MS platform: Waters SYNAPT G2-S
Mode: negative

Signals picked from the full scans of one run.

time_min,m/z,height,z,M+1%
1.85,445.091,1.4e3,-,-
1.85,175.060,1.3e3,-,-
1.85,152.035,1.2e3,-,-
1.85,262.073,1.0e3,-,-
1.85,213.040,9.1e2,-,-
1.85,155.034,5.2e2,-,-
1.93,355.062,1.4e3,-,-
1.93,403.118,1.1e3,-,-
1.93,333.077,1.1e3,-,-
1.93,169.050,8.3e2,-,-
1.93,171.066,6.0e2,-,-
1.99,322.091,1.3e3,-,-
1.99,366.079,1.3e3,-,-
1.99,319.009,1.0e3,-,-
1.99,103.003,1.0e3,-,-
1.99,423.126,7.3e2,-,-
2.05,234.990,1.3e3,-,-
2.05,417.134,1.1e3,-,-
2.05,387.088,9.6e2,-,-
2.05,443.113,9.6e2,-,-
2.05,386.105,8.2e2,-,-
2.13,274.985,1.3e3,-,-
2.13,333.024,1.0e3,-,-
2.19,447.180,1.3e3,-,-
2.19,485.121,1.1e3,-,-
2.19,268.080,1.1e3,-,-
2.19,201.075,8.0e2,-,-
2.19,441.097,5.1e2,-,-
2.27,153.092,1.3e3,-,-
2.27,257.100,1.2e3,-,-
2.27,281.098,9.7e2,-,-
2.27,241.070,5.7e2,-,-
2.27,457.128,5.0e2,-,-
2.33,381.134,1.1e3,-,-
2.33,431.221,1.0e3,-,-
2.33,221.044,7.9e2,-,-
2.41,437.101,1.2e3,-,-
2.41,341.029,1.0e3,-,-
2.41,443.147,7.9e2,-,-
2.41,329.156,6.6e2,-,-
2.47,299.020,1.1e3,-,-
2.53,175.039,1.3e3,-,-
2.53,391.154,9.2e2,-,-
2.61,253.069,5.4e2,-,-
2.67,429.169,1.1e3,-,-
2.67,171.102,1.1e3,-,-
2.80,467.146,9.0e2,-,-
2.94,311.021,1.4e3,-,-
3.00,477.096,1.2e3,-,-
3.00,465.190,1.2e3,-,-
3.00,227.127,1.1e3,-,-
3.00,301.069,7.2e2,-,-
3.00,461.196,6.1e2,-,-
3.00,551.157,3.0e2,-,-
3.08,221.078,1.4e3,-,-
3.08,601.013,1.2e3,-,-
3.08,440.122,1.2e3,-,-
3.08,373.143,9.8e2,-,-
3.08,159.102,6.6e2,-,-
3.08,333.188,6.5e2,-,-
3.08,213.112,4.5e2,-,-
3.14,445.164,1.2e3,-,-
3.14,469.161,1.1e3,-,-
3.14,301.162,6.5e2,-,-
3.14,327.015,4.8e2,-,-
3.14,295.114,3.9e2,-,-
3.14,465.134,3.9e2,-,-
3.14,247.059,3.8e2,-,-
3.22,299.020,1.3e3,-,-
3.22,299.158,1.2e3,-,-
3.22,371.127,9.3e2,-,-
3.28,271.025,1.3e3,-,-
3.28,209.045,1.0e3,-,-
3.28,405.114,1.0e3,-,-
3.28,407.131,7.2e2,-,-
3.28,497.191,7.2e2,-,-
3.28,527.239,5.7e2,-,-
3.28,263.051,5.1e2,-,-
3.28,114.028,3.5e2,-,-
3.36,269.100,1.0e3,-,-
3.36,451.116,7.2e2,-,-
3.36,255.121,7.1e2,-,-
3.36,307.113,6.9e2,-,-
3.36,497.116,5.8e2,-,-
3.42,185.117,1.1e3,-,-
3.42,313.162,6.1e2,-,-
3.42,181.122,4.4e2,-,-
3.42,151.077,3.7e2,-,-
3.42,473.194,3.0e2,-,-
3.42,254.924,2.8e2,-,-
3.48,477.170,1.1e3,-,-
3.48,332.113,3.5e2,-,-
3.56,379.099,1.3e3,-,-
3.56,269.137,1.2e3,-,-
3.56,271.152,8.0e2,-,-
3.56,493.162,5.2e2,-,-
3.56,163.074,4.1e2,-,-
3.56,435.123,4.1e2,-,-
3.56,345.059,4.0e2,-,-
3.56,339.139,2.9e2,-,-
3.61,217.048,6.3e2,-,-
3.61,483.142,4.4e2,-,-
3.61,223.094,3.1e2,-,-
3.61,316.118,3.1e2,-,-
3.69,469.127,7.8e2,-,-
3.69,421.106,5.4e2,-,-
3.69,461.198,2.5e2,-,-
3.69,444.186,2.2e2,-,-
3.75,245.010,1.2e3,-,-
3.75,171.102,1.1e3,-,-
3.75,335.130,1.1e3,-,-
3.75,411.122,1.0e3,-,-
3.75,565.177,2.3e2,-,-
3.75,265.141,2.2e2,-,-
3.83,617.095,8.4e2,-,-
3.83,331.137,4.5e2,-,-
3.83,384.930,4.2e2,-,-
3.83,195.048,3.2e2,-,-
3.83,181.050,2.8e2,-,-
3.89,387.162,1.1e3,-,-
3.89,149.061,9.4e2,-,-
3.89,311.145,9.2e2,-,-
3.89,235.098,7.8e2,-,-
3.89,465.131,7.4e2,-,-
3.89,475.105,6.4e2,-,-
3.89,267.122,5.3e2,-,-
3.89,297.128,4.5e2,-,-
3.89,240.903,2.4e2,-,-
3.95,473.121,1.4e3,-,-
3.95,449.096,1.3e3,-,-
3.95,201.022,1.3e3,-,-
3.95,227.127,1.1e3,-,-
3.95,355.135,7.5e2,-,-
3.95,291.121,3.7e2,-,-
3.95,356.110,3.1e2,-,-
3.95,271.872,2.4e2,-,-
4.03,397.106,1.1e3,-,-
4.03,193.085,8.5e2,-,-
4.03,251.089,7.2e2,-,-
4.03,261.005,3.3e2,-,-
4.08,287.147,1.2e3,-,-
4.08,451.151,1.2e3,-,-
4.08,151.923,1.2e3,-,-
4.08,341.029,1.0e3,-,-
4.08,285.168,6.5e2,-,-
4.08,378.913,3.1e2,-,-
4.16,399.123,1.4e3,-,-
4.16,452.914,3.4e2,-,-
4.16,121.030,2.7e2,-,-
4.22,481.236,1.1e3,-,-
4.22,395.105,7.3e2,-,-
4.22,491.144,6.8e2,-,-
4.22,315.140,5.9e2,-,-
4.22,397.853,3.7e2,-,-
4.22,317.876,2.9e2,-,-
4.30,179.070,1.0e3,-,-
4.30,352.848,2.4e2,-,-
4.36,283.024,1.1e3,-,-
4.36,471.177,7.0e2,-,-
4.36,495.175,6.5e2,-,-
4.36,541.256,5.2e2,-,-
4.36,473.177,3.9e2,-,-
4.36,432.189,3.4e2,-,-
4.36,511.129,2.7e2,-,-
4.36,349.145,2.4e2,-,-
4.42,441.132,7.1e2,-,-
4.42,281.099,5.1e2,-,-
4.49,375.160,9.9e2,-,-
4.49,339.859,2.4e2,-,-
4.55,157.013,7.5e2,-,-
4.55,334.128,5.8e2,-,-
4.55,386.147,4.2e2,-,-
4.63,513.185,8.8e2,-,-
4.63,277.161,7.0e2,-,-
4.63,361.183,6.5e2,-,-
4.63,269.174,5.4e2,-,-
4.69,425.173,1.4e3,-,-
4.69,150.055,1.2e3,-,-
4.69,447.121,1.0e3,-,-
4.69,451.115,8.0e2,-,-
4.69,257.137,4.6e2,-,-
4.69,308.094,3.1e2,-,-
4.77,273.168,8.5e2,-,-
4.77,389.175,4.6e2,-,-
4.77,375.871,3.0e2,-,-
4.77,197.118,2.8e2,-,-
4.83,367.132,1.4e3,-,-
4.83,433.106,1.3e3,-,-
4.83,685.079,9.6e2,-,-
4.83,405.108,8.0e2,-,-
4.83,401.072,6.5e2,-,-
4.83,558.056,5.3e2,-,-
4.89,535.206,7.8e2,-,-
4.89,387.195,4.9e2,-,-
4.89,401.139,4.6e2,-,-
4.89,457.161,4.0e2,-,-
4.89,421.216,3.6e2,-,-
4.89,297.126,1.9e2,-,-
4.97,221.079,1.2e3,-,-
4.97,183.102,7.8e2,-,-
4.97,137.097,7.3e2,-,-
4.97,315.177,4.2e2,-,-
4.97,274.883,2.9e2,-,-
4.97,102.957,2.8e2,-,-
4.97,267.158,2.6e2,-,-
4.97,289.163,2.5e2,-,-
4.97,295.112,1.7e2,-,-
5.02,477.203,1.4e3,-,-
5.02,377.080,1.1e3,-,-
5.02,180.972,1.0e3,-,-
5.02,146.961,7.8e2,-,-
5.02,452.916,3.7e2,-,-
5.02,446.899,3.2e2,-,-
5.02,365.882,2.6e2,-,-
5.02,371.129,2.6e2,-,-
5.02,117.936,2.3e2,-,-
5.10,219.063,1.1e3,-,-
5.10,473.155,8.8e2,-,-
5.10,447.180,6.4e2,-,-
5.10,149.060,5.1e2,-,-
5.10,387.232,4.4e2,-,-
5.10,149.907,3.6e2,-,-
5.10,588.885,2.5e2,-,-
5.10,164.927,2.3e2,-,-
5.10,240.901,2.2e2,-,-
5.10,102.971,1.7e2,-,-
5.16,333.089,1.4e3,-,-
5.16,583.036,1.0e3,-,-
5.16,545.080,7.6e2,-,-
5.16,415.148,4.8e2,-,-
5.16,163.941,2.8e2,-,-
5.16,445.162,2.6e2,-,-
5.16,415.189,1.9e2,-,-
5.24,413.210,1.1e3,-,-
5.24,396.106,1.0e3,-,-
5.24,425.138,8.9e2,-,-
5.24,239.090,8.1e2,-,-
5.24,289.882,7.7e2,-,-
5.24,186.928,5.4e2,-,-
5.24,329.868,3.0e2,-,-
5.24,443.859,1.8e2,-,-
5.24,497.231,1.5e2,-,-
5.30,101.941,1.1e3,-,-
5.30,195.912,1.0e3,-,-
5.30,242.941,7.7e2,-,-
5.30,429.169,7.0e2,-,-
5.30,520.900,3.6e2,-,-
5.30,254.924,3.5e2,-,-
5.30,339.863,3.3e2,-,-
5.30,317.876,3.2e2,-,-
5.30,371.896,2.6e2,-,-
5.30,150.916,1.5e2,-,-
5.35,243.878,6.4e2,-,-
5.35,507.140,5.7e2,-,-
5.35,341.155,5.1e2,-,-
5.35,378.914,5.1e2,-,-
5.35,439.106,3.5e2,-,-
5.35,206.971,3.0e2,-,-
5.35,407.844,2.6e2,-,-
5.43,205.086,5.9e2,-,-
5.43,254.922,5.7e2,-,-
5.43,207.930,5.2e2,-,-
5.43,449.100,4.0e2,-,-
5.43,167.918,3.3e2,-,-
5.43,507.106,2.5e2,-,-
5.43,237.905,2.3e2,-,-
5.49,289.064,1.4e3,-,-
5.49,477.166,9.9e2,-,-
5.49,316.944,9.8e2,-,-
5.49,149.060,8.6e2,-,-
5.49,283.046,4.7e2,-,-
5.49,112.051,1.7e2,-,-
5.57,219.064,1.3e3,-,-
5.57,194.904,4.6e2,-,-
5.57,111.009,2.3e2,-,-
5.63,451.116,1.4e3,-,-
5.63,352.848,2.3e2,-,-
5.71,471.182,7.1e2,-,-
5.71,190.928,3.0e2,-,-
5.76,181.085,1.4e3,-,-
5.76,353.084,1.3e3,-,-
5.76,375.161,1.1e3,-,-
5.76,384.929,5.1e2,-,-
5.76,499.172,3.4e2,-,-
5.76,102.949,2.7e2,-,-
5.90,253.105,7.6e2,-,-
5.90,391.155,5.6e2,-,-
5.90,245.137,5.4e2,-,-
5.90,423.124,3.7e2,-,-
5.90,259.057,1.9e2,-,-
5.96,461.195,1.1e3,-,-
5.96,435.217,8.2e2,-,-
6.04,425.138,1.4e3,-,-
6.04,337.089,8.6e2,-,-
6.04,363.198,7.1e2,-,-
6.04,447.122,5.7e2,-,-
6.04,457.160,4.8e2,-,-
6.04,453.135,4.4e2,-,-
6.04,191.018,2.8e2,-,-
6.10,412.164,8.0e2,-,-
6.10,479.145,7.5e2,-,-
6.10,545.249,4.4e2,-,-
6.18,409.180,1.4e3,-,-
6.18,399.160,1.3e3,-,-
6.18,139.113,9.5e2,-,-
6.18,245.078,9.4e2,-,-
6.24,179.107,1.4e3,-,-
6.24,473.195,1.1e3,-,-
6.30,487.210,1.3e3,-,-
6.30,471.156,1.2e3,-,-
6.30,241.142,6.4e2,-,-
6.30,485.194,5.0e2,-,-
6.30,541.215,4.0e2,-,-
6.38,405.171,1.3e3,-,-
6.38,213.148,1.1e3,-,-
6.38,535.302,1.1e3,-,-
6.38,489.209,7.6e2,-,-
6.38,276.125,7.2e2,-,-
6.38,510.236,7.1e2,-,-
6.44,531.270,1.3e3,-,-
6.44,295.151,1.1e3,-,-
6.44,501.225,6.1e2,-,-
6.44,307.152,5.9e2,-,-
6.44,459.179,4.8e2,-,-
6.52,211.132,1.4e3,-,-
6.52,417.171,1.4e3,-,-
6.52,131.035,9.5e2,-,-
6.52,533.284,9.3e2,-,-
6.52,157.014,9.2e2,-,-
6.52,327.215,8.5e2,-,-
6.52,496.150,8.0e2,-,-
6.52,325.162,7.9e2,-,-
6.52,382.125,6.0e2,-,-
6.52,315.122,6.0e2,-,-
6.52,348.182,5.0e2,-,-
6.52,521.230,4.1e2,-,-
6.58,387.234,1.3e3,-,-
6.58,471.215,1.3e3,-,-
6.58,423.159,1.2e3,-,-
6.58,309.130,9.3e2,-,-
6.58,467.222,7.1e2,-,-
6.58,627.328,7.0e2,-,-
6.58,475.245,6.5e2,-,-
6.58,279.157,5.6e2,-,-
6.58,301.198,5.3e2,-,-
6.66,583.259,1.3e3,-,-
6.66,485.231,1.2e3,-,-
6.66,401.176,1.1e3,-,-
6.66,565.252,6.1e2,-,-
6.66,209.117,5.8e2,-,-
6.66,371.238,5.8e2,-,-
6.66,449.232,4.4e2,-,-
6.71,315.177,1.1e3,-,-
6.71,311.182,8.7e2,-,-
6.71,483.214,7.6e2,-,-
6.71,465.205,6.8e2,-,-
6.71,309.167,6.8e2,-,-
6.71,481.162,6.6e2,-,-
6.71,453.243,6.3e2,-,-
6.71,513.224,5.2e2,-,-
6.71,343.209,4.4e2,-,-
6.77,293.134,1.3e3,-,-
6.77,367.207,9.3e2,-,-
6.77,297.168,8.2e2,-,-
6.77,469.200,5.9e2,-,-
6.77,440.167,5.7e2,-,-
6.77,425.213,5.7e2,-,-
6.77,335.145,5.6e2,-,-
6.77,151.923,3.5e2,-,-
6.85,257.174,1.0e3,-,-
6.85,330.133,9.9e2,-,-
6.85,641.342,7.8e2,-,-
6.85,283.152,6.9e2,-,-
6.85,441.241,5.8e2,-,-
6.85,503.277,5.7e2,-,-
6.85,339.176,5.5e2,-,-
6.91,299.145,1.4e3,-,-
6.91,401.212,1.3e3,-,-
6.91,232.056,9.8e2,-,-
6.91,451.151,9.3e2,-,-
6.91,487.190,7.3e2,-,-
6.91,353.194,4.9e2,-,-
6.91,329.193,4.6e2,-,-
6.91,429.242,4.1e2,-,-
6.91,243.877,2.9e2,-,-
6.99,499.245,1.1e3,-,-
6.99,531.214,8.5e2,-,-
6.99,507.172,7.3e2,-,-
6.99,402.190,7.1e2,-,-
6.99,351.212,7.0e2,-,-
6.99,207.138,6.1e2,-,-
6.99,457.234,5.7e2,-,-
6.99,323.182,5.4e2,-,-
6.99,363.175,5.3e2,-,-
7.05,241.143,1.2e3,-,-
7.05,264.128,7.2e2,-,-
7.05,341.193,6.5e2,-,-
7.05,432.227,5.3e2,-,-
7.05,313.198,4.5e2,-,-
7.05,337.198,3.9e2,-,-
